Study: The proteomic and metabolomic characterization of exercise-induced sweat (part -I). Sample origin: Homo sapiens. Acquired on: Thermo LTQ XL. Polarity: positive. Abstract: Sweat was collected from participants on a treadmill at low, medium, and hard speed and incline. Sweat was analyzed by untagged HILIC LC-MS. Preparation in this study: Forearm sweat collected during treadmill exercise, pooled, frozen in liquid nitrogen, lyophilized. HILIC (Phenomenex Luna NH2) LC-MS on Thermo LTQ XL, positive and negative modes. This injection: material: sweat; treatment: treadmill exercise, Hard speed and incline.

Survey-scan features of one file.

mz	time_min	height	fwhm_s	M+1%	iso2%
314.217	0.62	2.1e5	1	-	-
467.299	0.65	3.7e5	1	-	-
321.131	0.65	3.1e5	1	-	-
300.202	0.65	7.8e6	1	14	2
344.228	0.65	5.1e6	1	17	-
388.253	0.65	4.4e6	1	20	-
261.131	0.65	4.0e6	1	11	-
388.393	0.65	3.8e6	1	31	-
432.280	0.65	3.7e6	1	20	-
476.305	0.65	2.8e6	1	23	-
283.175	0.65	2.4e6	1	-	-
284.331	0.65	1.9e6	1	-	-
520.332	0.65	1.6e6	1	26	-
305.157	0.65	1.2e6	1	16	-
277.105	0.65	6.6e5	1	-	-
327.201	0.65	4.7e5	1	-	-
445.287	0.65	4.1e5	1	-	-
393.210	0.65	3.9e5	1	-	-
489.314	0.65	3.4e5	1	-	-
349.184	0.65	3.3e5	1	-	-
239.149	0.66	8.2e6	2	10	-
256.175	0.66	7.7e6	1	11	-
372.347	0.66	3.5e5	1	-	-
285.210	0.66	2.0e5	3	-	-
233.078	0.66	1.7e5	1	-	-
195.123	0.66	7.0e6	2	8	-
212.149	0.66	2.7e6	3	7	-
217.104	0.66	2.4e6	2	12	-
423.274	0.66	4.1e5	1	-	-
400.377	0.66	3.2e5	1	-	-
213.152	0.66	2.4e5	1	-	-
316.321	0.66	2.3e5	1	-	-
130.159	0.66	1.4e6	1	-	-
271.180	0.66	3.0e5	1	-	-
185.128	0.66	1.5e5	5	-	-
284.207	0.67	1.5e6	3	-	-
240.180	0.67	8.7e5	4	-	-
100.075	0.67	1.4e5	4	-	-
328.232	0.68	3.4e5	4	-	-
107.966	0.68	2.2e5	3	-	-
186.870	0.73	1.5e5	3	-	-
277.106	0.73	1.4e5	3	-	-
83.060	0.73	1.2e5	1	-	-
74.060	0.74	1.3e5	2	-	-
139.050	0.78	8.6e6	3	7	-
121.039	0.78	8.5e5	3	-	-
161.032	0.79	1.4e5	4	-	-
87.092	0.80	1.8e5	8	-	-
74.060	0.80	1.2e5	4	-	-
100.112	0.81	3.0e5	8	-	-
130.159	0.83	4.9e5	4	-	-
87.091	0.84	1.3e5	3	-	-
83.021	0.88	1.3e5	4	-	-
121.072	0.89	3.3e5	4	-	-
186.871	0.89	1.4e5	1	-	-
61.039	0.90	6.5e6	5	-	-
102.066	0.90	3.0e5	4	-	-
427.162	0.90	1.5e5	3	-	-
64.016	0.90	1.4e7	5	3	-
105.042	0.90	2.4e6	5	-	-
79.990	0.91	1.5e6	5	-	-
78.066	0.91	4.5e5	4	-	-
81.988	0.91	1.4e5	3	-	-
277.105	0.91	1.6e5	1	-	-
409.151	0.93	1.8e5	5	-	-
409.154	0.96	1.2e5	1	-	-
102.127	1.02	1.9e5	5	-	-
124.087	1.03	1.2e5	4	-	-
74.060	1.03	1.2e5	5	-	-
87.092	1.04	1.4e5	4	-	-
186.876	1.06	1.7e5	2	-	-
212.149	1.07	1.2e5	4	-	-
235.119	1.09	5.2e5	5	-	-
139.050	1.11	1.3e7	4	7	-
343.297	1.11	1.4e5	2	-	-
136.048	1.13	1.8e5	2	-	-
178.143	1.13	5.5e5	2	-	-
227.125	1.14	3.6e5	2	-	-
114.066	1.14	1.6e6	3	-	-
343.295	1.14	1.6e5	2	-	-
217.105	1.15	1.6e5	2	-	-
90.055	1.18	2.4e5	5	-	-
118.086	1.19	2.4e5	5	-	-
186.878	1.20	1.4e5	2	-	-
74.096	1.22	2.0e6	4	-	-
116.070	1.22	1.4e5	6	-	-
104.107	1.29	9.6e6	2	6	-
186.871	1.32	1.4e5	5	-	-
134.117	1.33	7.5e6	2	6	-
283.050	1.34	1.3e5	2	-	-
195.122	1.38	1.4e5	4	-	-
285.047	1.38	3.0e5	2	-	-
301.285	1.39	7.3e5	3	16	-
150.112	1.39	5.0e5	2	-	-
186.881	1.41	1.2e5	2	-	-
164.128	1.42	1.2e6	2	6	-
120.102	1.43	2.9e5	2	-	-
72.080	1.43	1.3e5	3	-	-
90.091	1.43	3.0e6	2	4	-
181.037	1.45	1.5e5	12	-	-
